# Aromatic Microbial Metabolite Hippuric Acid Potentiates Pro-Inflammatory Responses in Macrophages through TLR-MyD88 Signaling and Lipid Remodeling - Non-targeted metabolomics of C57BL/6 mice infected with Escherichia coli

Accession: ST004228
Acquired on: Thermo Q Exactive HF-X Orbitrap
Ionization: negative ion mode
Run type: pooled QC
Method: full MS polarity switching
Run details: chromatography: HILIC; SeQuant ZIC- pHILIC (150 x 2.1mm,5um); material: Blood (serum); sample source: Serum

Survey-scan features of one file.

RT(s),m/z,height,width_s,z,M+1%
133,75.0087,4.4e8,4,1,2
136,91.0221,4.7e6,9,-,-
137,75.0088,4.2e8,4,1,3
139,75.0087,4.2e8,6,-,-
140,93.0345,5.6e6,13,-,-
141,75.0087,4.1e8,9,1,2
143,93.0346,6.0e6,4,-,-
148,94.9806,1.1e7,20,-,-
149,75.0087,3.6e8,8,1,2
149,187.0071,4.6e6,24,-,-
150,253.2175,1.3e7,29,-,-
151,112.9856,4.5e6,16,-,-
153,75.0087,3.6e8,11,1,2
153,126.0608,5.2e6,11,-,-
156,227.2018,6.9e6,36,1,14
157,75.0087,2.7e8,6,-,-
157,94.9806,1.2e7,6,-,-
157,91.0220,7.3e6,40,-,-
158,187.0070,4.9e6,15,-,-
159,129.0556,4.6e6,22,-,-
161,94.9805,1.2e7,4,-,-
164,75.0087,1.9e8,4,-,-
165,93.0345,1.0e7,22,1,6
165,117.0556,8.2e6,18,-,-
165,112.9855,7.6e6,13,1,2
166,192.0666,1.2e7,10,1,9
166,437.2675,9.7e6,21,1,26
166,237.1245,6.9e6,16,1,12
167,126.0608,7.2e7,4,1,8
167,556.3261,4.4e7,18,1,26
167,409.2363,3.2e7,17,1,20
167,580.3264,2.6e7,25,1,30
167,514.2847,2.3e7,17,1,26
167,433.2362,1.8e7,21,1,22
167,435.2518,1.7e7,25,1,22
167,584.3578,1.4e7,26,1,27
167,121.0294,1.2e7,7,1,6
167,103.0398,1.0e7,4,-,-
167,582.3425,8.1e6,26,1,28
167,494.3256,8.1e6,16,1,23
167,459.2521,6.0e6,19,1,35
167,129.0556,6.0e6,8,-,-
167,604.3267,4.9e6,27,1,33
167,518.3256,4.7e6,16,1,26
168,184.0710,3.6e8,4,1,0
168,178.0510,8.1e7,4,1,10
168,407.2805,6.6e7,4,1,25
168,144.0665,3.7e7,4,-,-
168,87.0451,2.1e7,4,-,-
168,140.0812,1.8e7,4,-,-
168,183.0678,1.5e7,4,-,-
168,264.1371,1.0e7,4,1,9
168,393.2650,1.0e7,4,1,17
168,176.0387,8.3e6,4,-,-
168,112.9855,6.8e6,11,-,-
169,103.0400,3.5e8,3,1,4
169,75.0087,1.7e8,8,-,-
169,202.0510,5.3e7,3,1,12
169,188.0717,3.7e7,4,1,10
169,251.1290,2.8e7,4,-,-
169,245.0932,1.8e7,4,1,15
169,142.0509,1.8e7,3,-,-
169,221.0743,1.2e7,3,2,21
169,85.0295,6.5e6,4,-,-
169,443.1562,5.2e6,3,-,-
170,212.0024,3.8e8,4,1,9
170,87.0087,5.9e7,3,-,-
170,125.0355,2.4e7,6,1,5
170,175.0724,6.1e6,6,-,-
171,110.9757,6.0e6,7,-,-
172,75.0087,1.7e8,3,-,-
172,151.0512,9.3e6,7,1,7
174,87.0087,2.5e8,8,1,3
174,94.9806,1.3e7,10,-,-
175,75.0087,1.5e8,4,-,-
177,75.0087,1.4e8,7,-,-
177,204.0666,1.2e7,4,1,15
179,204.0666,1.6e7,7,1,10
181,75.0087,1.3e8,4,1,3
183,75.0087,1.2e8,8,1,3
184,94.9806,1.3e7,7,-,-
185,75.0087,1.2e8,6,-,-
185,283.0824,7.3e6,10,1,12
188,94.9806,1.3e7,6,-,-
190,75.0087,1.0e8,7,1,0
190,179.0350,6.4e6,12,1,9
195,103.0400,1.0e8,6,-,-
195,94.9806,1.4e7,8,-,-
195,166.0543,8.3e6,9,-,-
197,89.0244,2.8e7,3,-,-
197,218.1034,1.7e7,15,-,-
197,111.0199,1.5e7,10,-,-
198,89.0244,5.0e7,4,-,-
199,89.0244,9.1e7,4,-,-
201,89.0244,1.6e8,4,-,-
201,166.0179,2.1e7,13,1,4
201,212.0024,6.7e6,4,-,-
202,111.0199,1.9e7,9,1,3
202,184.0710,5.1e6,9,-,-
204,103.0400,1.9e8,18,1,5
204,201.0576,1.2e7,6,-,-
205,89.0243,5.6e8,4,1,4
206,89.0244,8.3e8,7,1,2
206,87.0088,1.5e7,10,-,-
208,94.9805,1.3e7,25,-,-
209,89.0244,1.1e9,3,-,-
212,89.0315,5.0e6,6,-,-
213,90.0276,5.7e7,7,-,-
214,89.0290,4.5e6,11,-,-
215,89.0311,5.8e6,10,-,-
218,89.0244,2.2e9,10,1,4
220,187.0419,7.1e7,13,1,7
220,186.0455,1.7e7,13,1,8
221,89.0244,2.4e9,4,1,4
222,89.0244,2.5e9,3,1,4
222,103.0400,5.5e7,11,-,-
224,89.0266,9.5e6,10,-,-
224,89.0312,8.5e6,11,-,-
225,89.0261,2.0e7,7,-,-
225,89.0172,5.1e6,8,-,-
225,89.0194,4.5e6,8,-,-
227,89.0243,2.3e9,10,-,-
227,166.0542,7.8e6,28,-,-
230,181.0506,1.8e7,10,1,9
231,90.0276,3.6e7,10,-,-
231,75.0087,9.5e6,21,-,-
233,103.0400,4.7e7,17,-,-
235,94.9805,1.5e7,8,-,-
240,89.0244,3.9e8,9,-,-
241,166.0542,9.8e6,15,-,-
242,94.9805,1.5e7,8,-,-
247,89.0244,3.1e8,4,1,3
247,235.0823,2.0e7,9,1,10
247,166.0542,9.6e6,4,-,-
249,94.9805,1.5e7,8,-,-
250,89.0244,3.0e8,3,1,4
250,166.0543,1.0e7,19,-,-
250,93.0345,6.5e6,9,-,-
252,89.0244,3.0e8,4,-,-
252,103.0400,2.6e7,4,-,-
253,94.9806,1.6e7,4,-,-
253,75.0087,6.2e6,63,-,-
253,112.0516,6.2e6,7,1,4
254,103.0400,2.5e7,6,-,-
255,91.0400,6.1e6,6,-,-
258,103.0400,2.2e7,8,-,-
258,112.0516,6.6e6,11,-,-
260,94.9805,1.4e7,9,-,-
260,116.0352,4.6e6,9,-,-
261,89.0244,2.9e8,15,-,-
262,103.0401,2.1e7,4,-,-
263,116.0352,4.8e6,10,1,4
264,135.0662,2.2e7,6,-,-
264,91.0400,1.7e7,17,1,3
268,94.9806,1.5e7,6,-,-
269,103.0400,2.0e7,7,-,-
270,89.0244,2.4e8,6,1,4
272,135.0662,3.8e7,6,1,5
275,89.0244,2.4e8,12,1,0
275,135.0662,4.5e7,9,1,5
275,166.0543,9.8e6,8,-,-
275,128.0352,9.7e6,4,-,-
275,93.0345,6.5e6,16,-,-
275,191.0197,4.4e6,75,-,-
276,103.0400,1.9e7,18,-,-
279,111.0199,6.0e6,7,-,-
280,166.0543,9.4e6,10,-,-
280,124.9913,5.2e6,4,-,-
281,89.0244,1.9e8,4,-,-
282,89.0244,2.1e8,7,-,-
282,243.0622,5.8e6,7,-,-
285,89.0244,1.8e8,4,-,-
286,94.9806,1.6e7,17,-,-
287,89.0244,1.9e8,4,-,-
287,124.9913,2.2e7,8,-,-
287,111.0199,8.7e6,8,-,-
288,103.0149,1.1e7,4,-,-
289,128.0352,3.0e7,19,1,5
289,111.0199,9.1e6,7,1,4
289,243.0622,7.5e6,13,1,9
290,89.0244,1.7e8,8,1,3
293,166.0543,9.9e6,6,-,-
295,124.9913,3.0e7,10,1,2
296,89.0244,1.2e8,8,-,-
296,103.0149,2.4e7,7,1,2
298,103.0149,2.5e7,9,1,2
298,166.0543,9.7e6,6,-,-
299,124.9913,3.0e7,3,-,-
300,89.0244,9.3e7,4,-,-
300,103.0149,2.1e7,4,1,2
300,94.9806,1.7e7,12,-,-
303,124.9913,2.7e7,4,-,-
304,89.0244,7.2e7,7,-,-
304,94.9806,1.7e7,5,-,-
304,111.0199,4.4e6,9,-,-
306,128.0352,2.6e7,6,-,-
307,124.9913,2.3e7,14,-,-
307,164.0717,4.7e6,5,-,-
308,89.0244,5.6e7,15,-,-
311,94.9806,1.6e7,14,-,-
311,93.0345,6.4e6,19,-,-
314,75.0087,5.5e6,7,-,-
316,164.0717,2.5e7,7,1,7
320,94.9806,1.7e7,7,-,-
320,124.9913,1.1e7,8,-,-
320,75.0087,5.4e6,7,-,-
321,164.0717,3.7e7,5,1,9
321,89.0244,3.6e7,9,-,-
322,128.0352,2.3e7,12,-,-
322,93.0345,6.4e6,6,-,-
326,164.0717,4.3e7,6,1,10
327,89.0244,3.3e7,11,-,-
330,174.0988,7.3e6,20,-,-
330,93.0345,6.1e6,8,-,-
331,166.0542,1.2e7,28,-,-
331,187.0724,9.4e6,18,1,8
333,93.0345,5.9e6,12,-,-
334,89.0244,2.7e7,9,-,-
341,94.9806,1.5e7,7,-,-
342,128.0353,6.0e6,27,-,-
346,80.9168,8.0e6,7,-,-
347,78.9189,8.3e6,7,-,-
352,78.9189,1.4e7,5,-,-
352,142.9171,6.6e6,7,-,-
353,130.0872,1.1e7,7,-,-
356,89.0244,2.1e7,8,-,-
356,80.9168,1.9e7,9,-,-
356,94.9806,1.5e7,5,-,-
357,140.9192,7.4e6,12,-,-
358,142.9171,7.6e6,6,-,-
359,89.0244,1.9e7,6,-,-
360,187.0724,7.9e6,30,-,-
361,78.9189,1.8e7,4,-,-
362,137.1044,4.6e6,6,-,-
364,130.0872,4.9e7,7,1,7
364,80.9168,2.2e7,11,-,-
364,78.9189,1.9e7,4,-,-
364,94.9805,1.6e7,6,-,-
364,140.9192,7.6e6,17,1,1
364,178.0720,5.2e6,18,1,7
365,89.0244,2.3e7,8,1,3
365,93.0345,5.3e6,8,-,-
367,89.0244,2.1e7,4,1,3
367,78.9189,1.5e7,4,-,-
368,130.0872,5.7e7,17,1,6
368,94.9805,1.6e7,9,-,-
368,166.0542,1.3e7,23,-,-
369,78.9189,1.7e7,17,-,-
369,137.1044,5.9e6,11,-,-
369,93.0345,4.8e6,14,-,-
370,80.9168,1.6e7,6,-,-
370,89.0244,1.5e7,5,-,-
373,89.0244,1.2e7,7,-,-
377,151.0260,8.4e6,6,-,-
379,94.9806,1.6e7,8,-,-
383,94.9806,1.7e7,3,-,-
383,80.9168,8.8e6,7,-,-
383,93.0345,5.0e6,7,-,-
384,163.0612,1.3e7,5,-,-
385,151.0260,1.8e7,8,-,-
385,80.9168,6.5e6,5,-,-
386,130.0872,3.1e7,10,-,-
387,137.1044,4.9e6,14,-,-
388,166.0542,1.2e7,17,-,-
388,80.9168,6.6e6,5,-,-
391,163.0612,2.8e7,9,1,7
393,96.9697,7.0e6,5,-,-
394,94.9806,1.8e7,14,-,-
395,199.0378,1.2e7,25,1,5
397,96.9698,1.2e7,5,-,-
398,94.9806,1.9e7,26,-,-
398,98.9668,5.8e6,6,-,-
400,96.9697,1.9e7,6,-,-
402,148.0437,7.6e6,10,1,5
404,96.9697,2.4e7,6,-,-
405,98.9668,8.9e6,7,-,-
405,208.9346,4.7e6,7,-,-
410,208.9346,7.0e6,5,-,-
410,173.0567,4.4e6,5,-,-
412,98.9668,1.5e7,8,-,-
414,96.9697,4.4e7,7,-,-
415,173.0567,8.1e6,8,1,6
416,98.9668,1.8e7,7,-,-
416,259.1300,4.5e6,8,1,12
418,208.9347,1.0e7,8,-,-
418,246.0573,4.3e6,8,-,-
419,96.9698,5.4e7,7,-,-
420,98.9668,2.0e7,3,-,-
420,94.9806,1.7e7,8,-,-
420,243.0623,1.2e7,12,1,9
421,96.9697,5.4e7,3,-,-
421,197.8080,6.7e6,4,-,-
421,195.8109,5.2e6,6,-,-
421,160.8420,4.5e6,6,-,-
421,162.8391,4.3e6,6,-,-
423,96.9697,6.0e7,3,-,-
423,203.0827,3.3e7,15,1,12
423,293.1145,4.4e6,9,1,13
425,179.0561,4.6e6,8,1,5
427,246.0573,5.7e6,15,-,-
428,96.9697,6.6e7,4,-,-
428,98.9668,2.5e7,10,-,-
428,135.0299,7.6e6,9,-,-
428,116.0716,6.0e6,4,-,-
428,166.0543,5.5e6,8,-,-
431,98.9668,3.4e7,10,-,-
432,96.9697,8.0e7,6,-,-
432,208.9347,1.7e7,15,-,-
432,210.9317,7.0e6,22,-,-
434,135.0299,2.3e7,7,1,4
434,94.9806,1.5e7,10,-,-
437,116.0717,2.3e7,6,1,5
437,94.9807,1.4e7,9,-,-
438,88.0404,1.6e7,8,1,4
439,116.0716,2.3e7,8,1,5
439,131.0461,2.0e7,8,1,5
439,167.0228,1.5e7,8,1,4
440,96.9697,9.5e7,8,-,-
440,98.9668,3.5e7,9,1,1
440,88.0404,1.7e7,7,1,4
441,173.0091,4.6e6,13,1,6
445,246.0572,5.8e6,18,1,7
446,96.9697,1.0e8,3,1,0
446,210.9316,5.0e6,13,-,-
447,135.0298,1.1e7,4,-,-
447,114.0560,5.9e6,13,1,4
448,96.9697,1.0e8,11,-,-
448,283.0684,5.5e6,7,1,10
450,135.0298,7.3e7,4,1,5
452,135.0299,7.2e7,6,1,5
452,226.9965,8.6e6,64,1,6
454,94.9806,1.9e7,9,-,-
455,94.9807,1.8e7,7,-,-
456,166.0544,7.6e6,13,-,-
457,167.0210,7.7e7,5,1,3
457,135.0299,9.7e6,8,-,-
460,94.9806,2.1e7,12,-,-
463,167.0210,1.7e8,8,1,6
463,335.0496,3.6e7,13,1,11
463,219.1754,4.8e6,206,-,-
467,93.0346,4.5e6,42,-,-
469,166.0544,7.0e6,24,-,-
470,180.0666,2.9e7,6,1,10
470,94.9806,2.1e7,7,-,-
472,157.0366,9.8e6,3,-,-
473,94.9806,2.0e7,8,-,-
473,190.0939,4.8e6,8,-,-
477,157.0367,2.5e7,9,1,4
481,195.0510,4.9e7,9,1,7
485,94.9806,2.1e7,17,-,-
485,181.0718,5.4e6,11,1,6
486,166.0543,6.8e6,5,-,-
486,173.0931,4.7e6,9,1,6
488,219.1755,4.5e6,8,-,-
490,165.0405,4.3e6,9,-,-
492,215.0329,4.3e6,3,-,-
493,94.9806,2.0e7,8,-,-
494,165.0405,4.4e6,10,-,-
499,166.0543,6.9e6,11,-,-
501,94.9806,1.9e7,5,-,-
504,71.0138,1.1e7,9,-,-
504,215.0329,1.1e7,9,-,-
505,367.1054,5.9e7,16,1,12
505,366.1091,1.4e7,16,1,2
505,175.0247,5.7e6,10,-,-
505,288.1202,4.9e6,8,1,11
507,547.1692,5.4e6,11,1,18
508,124.0072,8.7e7,4,-,-
508,113.0243,1.8e7,4,-,-
508,89.0244,1.0e7,10,-,-
509,118.0509,1.2e7,4,-,-
510,124.0072,2.4e8,3,-,-
510,94.9806,1.9e7,8,-,-
510,71.0138,1.2e7,4,-,-
510,298.1144,6.5e6,11,1,10
510,79.9573,6.1e6,4,-,-
511,113.0244,2.4e7,17,-,-
512,124.0072,4.4e8,4,-,-
513,118.0509,1.4e7,9,1,3
517,249.0221,1.8e7,10,1,3
518,124.0072,6.1e8,9,1,0
518,304.0708,3.3e7,19,1,8
518,94.9806,2.0e7,8,-,-
518,125.0105,1.4e7,15,-,-
518,79.9574,1.3e7,13,-,-
518,125.0066,4.6e6,15,-,-
519,71.0138,1.2e7,9,-,-
521,119.0349,4.6e6,21,-,-
522,94.9806,2.0e7,4,-,-
522,161.0455,9.1e6,7,-,-
523,124.0073,3.9e8,8,-,-
523,126.0029,1.9e7,4,-,-
523,71.0138,1.5e7,4,-,-
523,89.0244,1.4e7,8,1,3
523,101.0243,9.2e6,28,-,-
526,124.0073,4.6e8,7,-,-
526,179.0561,2.9e7,28,1,7
526,94.9806,1.8e7,8,-,-
526,88.0404,1.8e7,4,-,-
526,130.0621,1.6e7,4,-,-
